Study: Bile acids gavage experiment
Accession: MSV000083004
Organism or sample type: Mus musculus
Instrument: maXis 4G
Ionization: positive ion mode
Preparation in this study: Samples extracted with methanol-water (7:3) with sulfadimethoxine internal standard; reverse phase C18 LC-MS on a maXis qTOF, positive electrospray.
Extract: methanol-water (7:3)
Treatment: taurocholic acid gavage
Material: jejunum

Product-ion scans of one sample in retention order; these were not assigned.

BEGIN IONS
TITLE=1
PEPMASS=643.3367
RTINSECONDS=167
187.1080 100
274.1379 89
344.1191 62
228.1342 50
643.3388 40
256.1648 34
299.1670 26
187.0736 25
212.1013 24
300.1541 23
370.2100 23
227.1032 22
244.1281 21
186.0877 21
229.1534 21
185.0924 20
257.1293 19
202.0815 19
371.1844 19
275.1333 18
429.2060 18
457.2308 18
256.1279 17
272.1566 17
216.0997 17
86.1013 17
258.1198 17
297.1578 16
287.1021 16
344.1509 16
458.2320 15
640.3047 15
110.0722 15
325.1813 14
412.1787 14
185.1285 14
END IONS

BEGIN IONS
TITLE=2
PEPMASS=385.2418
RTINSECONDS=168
183.1498 100
185.1657 15
110.0750 13
141.1041 13
211.1444 13
86.1019 10
169.0985 8
184.1550 7
175.1115 6
215.1439 5
114.0968 4
217.1191 4
136.0780 4
END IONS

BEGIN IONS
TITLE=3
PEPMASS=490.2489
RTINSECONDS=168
215.1392 100
229.1532 94
187.1090 74
201.1245 68
86.1013 50
185.0923 49
199.1085 38
129.1063 36
136.0804 33
213.0899 32
217.0793 30
157.0618 29
243.1320 28
157.0971 28
183.1126 26
231.0955 25
185.1642 24
110.0756 24
225.1219 24
147.0798 24
130.0525 23
229.1197 23
116.0742 22
197.1307 22
148.0616 20
169.1004 20
215.1070 20
143.0834 19
147.1148 19
156.0784 19
173.1271 19
171.0784 19
316.1855 19
230.1425 18
258.1425 18
214.1226 17
END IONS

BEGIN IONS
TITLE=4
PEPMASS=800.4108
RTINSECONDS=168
800.4039 100
584.2988 65
566.2889 51
396.2209 45
226.1146 43
297.1520 35
217.1148 30
567.2925 28
244.1343 26
284.1613 25
538.2916 20
397.2185 20
230.1058 20
187.1092 19
218.1205 18
316.1142 17
585.2959 17
556.2687 17
229.1571 16
484.2520 16
246.1220 16
325.1873 16
228.1373 15
318.1640 14
101.0739 14
298.1646 13
315.1251 13
549.2855 13
242.1557 13
413.2307 13
782.4077 13
548.2172 13
548.2773 12
483.2556 12
385.2508 12
387.1808 12
END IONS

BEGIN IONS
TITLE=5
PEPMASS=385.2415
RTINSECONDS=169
183.1501 100
86.1014 16
185.1649 14
211.1445 13
110.0749 12
141.1049 11
184.1540 10
169.0963 6
213.1611 6
175.1180 5
116.0749 5
END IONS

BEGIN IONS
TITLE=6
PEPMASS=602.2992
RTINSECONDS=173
187.1086 100
229.1551 91
203.0846 39
175.0919 27
258.1075 23
214.1181 22
212.1020 20
302.1505 18
213.0878 18
156.0779 17
216.0987 17
186.0882 17
244.0916 17
155.0831 16
102.0589 16
315.1292 16
127.0899 15
286.1749 15
171.1136 15
129.1059 15
187.0714 15
152.0855 15
243.1082 14
136.0779 14
183.1141 14
344.1763 13
301.1473 13
416.1939 12
169.0997 12
267.0953 12
201.0849 12
228.1333 12
215.1380 12
215.1040 11
314.1456 11
272.1721 11
END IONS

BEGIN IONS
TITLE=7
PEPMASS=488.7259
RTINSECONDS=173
120.0838 100
187.1070 48
343.2051 33
215.1399 30
229.1538 29
276.1337 28
177.1034 26
243.1320 20
272.1662 20
201.1235 19
255.1412 18
245.1140 16
205.0970 15
458.2365 15
486.2716 15
175.1202 15
191.1182 15
229.1203 13
228.1356 12
254.1497 12
129.0686 11
244.1301 10
183.1129 10
86.1019 9
371.2094 9
227.1008 8
187.0708 8
188.1127 8
219.1155 8
121.0878 8
319.1721 7
116.0755 7
185.1299 7
147.0812 7
344.2080 7
257.1258 7
END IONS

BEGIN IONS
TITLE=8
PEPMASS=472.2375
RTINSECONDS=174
244.1296 100
201.1246 44
155.0837 39
156.0789 30
217.1188 28
217.0840 23
183.1154 15
129.1061 15
185.0923 14
110.0760 14
181.0626 13
187.1081 13
229.1189 13
102.0595 12
229.1529 12
199.1817 11
215.1402 11
199.0730 10
245.1345 10
255.1445 9
86.1019 9
202.1268 9
242.1145 9
127.0896 9
243.1097 9
226.0837 8
141.1048 8
147.0785 8
157.0969 7
200.1389 7
84.0502 7
197.1262 7
186.1245 7
173.0949 6
173.1301 6
147.1143 6
END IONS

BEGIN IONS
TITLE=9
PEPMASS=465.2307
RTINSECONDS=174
199.1091 100
120.0844 80
184.0743 78
318.1664 75
171.1160 73
174.0891 58
245.1291 54
221.1164 52
203.0998 48
157.0624 46
202.0821 44
187.1094 43
217.1365 43
215.1396 35
136.0766 35
185.0926 35
238.1221 29
173.1285 29
300.1552 27
156.0774 25
282.1434 25
150.0607 25
226.1187 24
110.0737 23
180.1142 22
104.0596 20
188.0772 20
129.0687 19
253.1209 19
129.1044 18
159.0944 18
201.1261 18
209.1406 18
279.1434 18
86.1004 17
185.0607 17
END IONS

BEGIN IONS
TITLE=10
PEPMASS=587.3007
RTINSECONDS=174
228.1341 100
327.2007 84
187.1092 69
199.1448 61
171.1502 48
215.1383 48
299.1697 27
200.1409 26
299.2068 25
157.1355 21
270.1811 21
398.2736 19
161.0941 18
426.2688 18
185.1296 16
271.1805 16
328.2047 16
398.2385 15
157.0987 15
211.1458 15
253.1887 14
129.1034 12
229.1311 12
171.1120 12
197.1302 12
201.1245 11
185.0950 11
256.1685 10
213.0861 10
187.0710 10
244.1299 9
143.1199 9
188.1132 9
183.1501 9
302.1324 9
225.1986 8
END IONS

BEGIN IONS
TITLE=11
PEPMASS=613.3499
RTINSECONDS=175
500.2691 100
211.1445 72
183.1504 62
613.3525 30
501.2703 26
197.1287 22
403.2179 22
169.1347 21
294.1813 19
308.1967 14
207.0982 12
201.1227 12
244.1295 12
212.1473 12
240.0961 12
368.1548 11
407.2636 11
215.1380 10
310.2104 10
385.1823 10
243.1339 10
298.1724 9
379.2675 9
415.2559 9
502.2768 9
302.1298 7
213.0895 7
299.1316 7
187.1087 7
214.1552 7
395.2254 7
126.0591 7
377.2183 7
242.1509 7
367.1714 7
229.1565 7
END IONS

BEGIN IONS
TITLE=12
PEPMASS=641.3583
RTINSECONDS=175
183.1505 100
385.2451 60
257.1228 56
211.1439 47
146.0953 30
239.1137 30
156.0787 27
213.0900 26
244.1276 26
129.0677 22
449.2438 20
185.0920 20
217.1177 19
201.1249 19
184.1550 18
450.2381 18
129.1047 15
240.0992 15
128.0879 15
187.1085 15
110.0756 14
159.0786 14
337.1502 14
311.1755 14
336.1639 14
310.2130 13
309.1518 13
212.1540 13
101.0744 12
147.1180 12
422.2371 12
623.3648 12
312.1769 12
157.0988 12
173.0905 11
199.1071 11
END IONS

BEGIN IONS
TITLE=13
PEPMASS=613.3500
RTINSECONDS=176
500.2704 100
211.1443 83
183.1502 76
197.1291 29
403.2191 29
613.3545 27
501.2713 24
294.1828 20
308.1977 20
407.2600 18
169.1364 15
345.1774 15
207.0990 14
169.0991 14
244.1298 13
201.1249 13
187.1080 12
298.1776 11
195.1137 10
379.2673 9
395.2318 9
229.1545 9
212.1477 8
213.0884 7
242.1468 7
215.1374 7
240.0980 6
184.1551 6
126.0595 6
508.3033 6
404.2205 6
217.1182 6
101.0758 5
147.0787 5
141.1039 5
502.2792 5
END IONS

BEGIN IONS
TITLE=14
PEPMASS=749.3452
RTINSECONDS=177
386.2015 100
240.1340 36
387.2059 34
218.1132 30
169.0991 27
235.1077 25
747.3806 16
263.1054 14
603.2694 13
244.1264 10
147.0802 9
364.1510 9
229.1549 8
289.1521 8
187.1076 7
215.1389 7
262.1190 7
346.1337 7
201.1239 7
488.2085 7
228.1339 7
386.1410 6
535.2281 6
487.2467 6
159.0952 6
258.1488 6
390.1684 6
355.1624 6
417.1703 6
157.1355 6
368.1949 6
244.0915 5
532.2377 5
328.1350 5
469.2324 5
202.1281 5
END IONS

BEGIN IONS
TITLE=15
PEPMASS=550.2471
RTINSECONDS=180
187.1090 100
235.1077 50
199.1088 18
188.1092 12
263.1017 12
207.1140 12
171.1148 10
318.1613 10
120.0870 9
136.0778 7
236.1095 6
129.1047 6
155.0831 6
221.1263 5
153.1046 5
213.0849 5
175.0866 5
185.0939 5
173.1311 5
201.1228 4
300.1522 4
288.1579 4
END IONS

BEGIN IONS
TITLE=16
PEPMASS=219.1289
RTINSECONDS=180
110.0748 100
156.0791 38
86.1028 11
84.0850 7
93.0498 6
83.0649 5
122.0782 5
END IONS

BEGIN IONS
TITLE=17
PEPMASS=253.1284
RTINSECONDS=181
110.0740 100
84.0856 26
120.0846 24
129.1052 15
95.0662 15
93.0500 11
93.0755 10
112.0897 9
130.0927 9
85.0858 8
144.0825 8
190.0978 8
181.0647 8
124.0919 8
122.0683 7
172.0568 7
107.0524 7
103.0577 7
147.1085 7
83.0671 6
86.1016 6
87.1057 6
106.0531 6
98.0665 6
99.0587 6
119.0504 6
170.0621 6
121.0829 6
136.0833 6
175.1221 6
189.1123 6
166.0996 5
91.0600 5
157.0836 5
133.0672 5
177.0719 5
END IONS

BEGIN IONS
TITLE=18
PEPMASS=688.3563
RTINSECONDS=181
229.1546 100
243.1322 98
243.1097 74
314.1803 72
215.1406 60
688.3641 54
342.1780 52
230.1122 41
297.1544 36
541.3090 36
228.1369 34
357.1754 34
686.3434 33
609.2761 31
244.1380 31
244.0927 30
569.2996 30
371.1959 29
551.2933 27
213.0862 27
185.1311 26
229.1181 25
286.1337 25
316.1865 24
343.1930 23
216.0968 22
240.1335 22
200.1402 22
214.1193 21
410.2372 21
187.1126 21
414.2375 21
438.2061 21
258.1108 21
259.0965 21
460.1610 21
END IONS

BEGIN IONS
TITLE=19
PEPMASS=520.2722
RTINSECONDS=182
279.1336 100
86.1029 26
173.1314 21
131.1216 20
120.0828 18
280.1360 16
225.1227 15
242.1501 15
201.1232 15
208.1012 14
243.1329 12
213.1233 11
186.0898 10
310.1754 10
182.0827 10
171.1144 10
129.1054 10
229.1192 8
181.1000 8
209.0963 7
129.0691 7
136.0804 7
187.1445 6
200.1417 6
130.0536 6
159.1127 6
197.1288 6
215.1421 6
183.1132 5
155.0835 5
126.0596 5
195.1144 5
101.0743 5
198.1326 5
169.0662 5
249.1219 5
END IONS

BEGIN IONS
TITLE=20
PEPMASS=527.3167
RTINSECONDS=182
229.1538 100
214.1561 57
197.1298 56
187.1087 52
413.2369 49
211.1446 43
203.1029 37
183.1510 37
136.0797 35
169.1340 34
231.0973 26
242.1499 21
224.1393 18
316.1824 15
196.1462 15
126.0593 15
215.1391 15
294.1797 15
308.1929 15
199.1086 14
201.1236 14
129.1052 14
414.2426 13
195.1113 11
169.0986 11
141.1069 11
219.1327 10
147.0804 10
98.0651 9
184.1555 9
213.1269 9
185.0929 9
198.1323 9
233.0945 9
155.0835 8
227.1048 8
END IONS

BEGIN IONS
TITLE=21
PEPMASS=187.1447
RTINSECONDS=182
84.0861 100
110.0761 39
118.0692 37
86.1010 24
143.0751 21
142.0337 14
175.1267 13
115.0606 12
129.1056 12
130.0888 10
98.0288 9
146.0580 9
144.0858 9
81.0632 9
147.1138 8
80.0222 8
142.0639 8
80.0543 7
91.0596 7
156.0759 7
85.0844 7
115.0877 7
85.0456 6
106.0548 6
158.0994 6
95.0642 6
112.0252 6
128.0581 6
97.0498 6
131.0893 5
122.1028 5
139.0887 5
84.0510 5
124.0422 5
157.0658 5
100.0260 5
END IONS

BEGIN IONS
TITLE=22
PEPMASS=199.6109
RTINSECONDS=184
110.0760 100
84.0865 25
122.0745 25
175.1189 12
156.0812 11
167.0891 10
130.0894 10
176.0873 10
116.0746 10
129.1037 9
103.0572 8
112.0895 8
93.0475 7
157.0774 7
195.0855 7
123.0820 6
138.0632 6
150.0659 5
113.1117 5
120.0837 5
133.0570 5
151.0661 5
83.0651 5
180.0753 5
95.0660 4
134.0738 4
148.0899 4
END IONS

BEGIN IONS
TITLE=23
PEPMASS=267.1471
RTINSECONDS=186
110.0744 100
120.0838 60
129.1045 49
175.1196 37
84.0870 23
136.0768 22
147.1149 17
130.0922 14
156.0798 13
103.0581 13
115.0929 12
102.0580 11
112.0934 10
172.0766 9
180.1073 8
195.0804 7
221.1049 7
148.1159 7
178.1311 7
84.0508 7
244.1676 6
140.0793 6
91.0602 6
86.1014 6
158.1003 6
190.1254 6
141.1045 6
104.0639 6
133.0974 6
181.1351 6
257.0924 6
116.0735 5
185.1092 5
223.1590 5
217.1001 5
108.0865 5
END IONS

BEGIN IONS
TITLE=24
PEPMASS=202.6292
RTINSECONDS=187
84.0864 100
110.0752 52
120.0869 41
130.0883 27
175.1196 27
143.0722 26
91.0592 24
146.0621 23
118.0701 22
116.0723 20
84.0491 17
156.0773 17
130.1079 16
95.0642 16
115.0566 14
103.0514 14
93.0479 13
99.0947 13
136.0826 12
111.0947 10
158.0901 10
135.0875 10
144.0880 10
129.0993 9
113.1075 9
122.1000 8
83.0615 8
86.1102 8
111.0718 8
112.0884 8
114.1051 8
132.0834 7
139.0905 7
157.1063 7
130.0535 7
109.0712 7
END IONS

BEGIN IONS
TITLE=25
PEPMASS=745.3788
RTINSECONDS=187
745.3832 100
229.1566 14
244.1298 11
175.1221 10
201.1210 10
488.2812 9
258.1057 9
215.1378 8
627.3354 8
329.1419 8
325.1834 8
302.1296 6
371.1941 6
147.0764 6
260.1565 6
243.1109 6
344.1748 6
469.2422 6
357.2078 6
159.0787 5
742.4250 5
330.1335 5
442.2242 5
743.4130 5
389.1325 5
328.2230 5
326.1756 5
199.1063 5
233.1482 5
356.1543 5
487.2227 5
357.1673 5
300.1563 5
185.1327 5
228.1312 5
229.1148 4
END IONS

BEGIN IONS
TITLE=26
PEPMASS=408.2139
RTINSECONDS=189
286.1404 100
120.0837 65
187.0711 58
258.1072 50
323.1959 37
110.0782 35
136.0788 35
263.1376 35
357.1779 31
371.1922 30
201.1240 30
215.1389 29
300.1531 29
143.1217 29
186.0898 29
212.1015 28
175.1172 28
161.0919 26
171.1150 26
157.1368 25
195.0825 25
129.1065 24
187.1095 24
185.1281 24
230.1386 23
251.1011 23
233.1635 23
197.1311 21
116.0718 21
86.1017 20
204.1333 20
230.1118 19
255.1429 19
256.1629 18
283.1391 18
199.1158 18
END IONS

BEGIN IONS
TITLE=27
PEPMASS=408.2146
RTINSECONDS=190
258.1086 100
286.1394 86
120.0840 60
129.1064 60
171.1157 53
86.1017 49
187.0721 43
143.1193 42
357.1782 41
136.0782 39
185.1310 35
186.0887 34
175.1175 31
230.1127 31
158.0956 30
197.1314 29
201.1221 26
110.0749 26
156.0788 25
141.0684 24
212.1033 23
263.1363 23
129.0687 22
157.1340 22
215.1426 21
147.1152 21
300.1539 20
230.1360 20
84.0872 19
312.1541 19
323.1983 19
371.1943 18
188.0735 18
233.1653 18
102.0580 17
161.0948 17
END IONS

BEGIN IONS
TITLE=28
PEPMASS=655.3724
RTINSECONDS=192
215.1396 100
183.1497 74
211.1444 68
240.1004 35
245.1132 35
304.0951 35
399.2540 27
146.0934 26
86.1018 25
208.1080 24
156.0788 23
484.2763 23
322.1745 21
239.1117 21
110.0739 21
655.3705 21
339.2021 20
637.3680 20
257.1213 20
169.1367 20
229.1548 19
449.2477 19
226.1197 19
199.1081 18
294.1808 18
129.0685 18
352.1907 18
199.1853 17
171.1115 17
212.1042 16
213.1209 16
209.0942 16
143.0834 16
247.0762 16
321.1872 16
227.1033 15
END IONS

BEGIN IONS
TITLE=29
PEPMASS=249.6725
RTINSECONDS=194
175.1204 100
110.0755 34
86.1018 29
158.0930 27
116.0744 22
156.0782 17
176.1234 14
84.0860 13
129.1048 12
130.0988 12
115.0884 12
195.1125 10
140.0857 9
185.1036 9
210.1255 6
120.0803 6
139.0888 5
112.0880 5
144.0662 5
213.1245 5
111.0783 4
END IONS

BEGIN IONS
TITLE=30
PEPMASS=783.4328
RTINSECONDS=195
527.3164 100
783.4349 49
257.1221 43
450.2344 39
183.1495 38
528.3216 29
324.2283 28
211.1453 26
765.4238 25
337.1498 24
580.3453 24
467.2571 24
317.1826 19
422.2382 18
563.3183 16
239.1139 14
354.1743 13
381.2474 12
240.0955 10
581.3484 10
766.4288 9
258.1262 9
146.0943 9
451.2336 8
564.3191 8
423.2377 7
562.3303 7
204.0948 7
325.1852 7
449.2501 7
637.3658 6
309.1528 6
229.1550 6
529.3177 6
184.1532 6
147.0775 5
END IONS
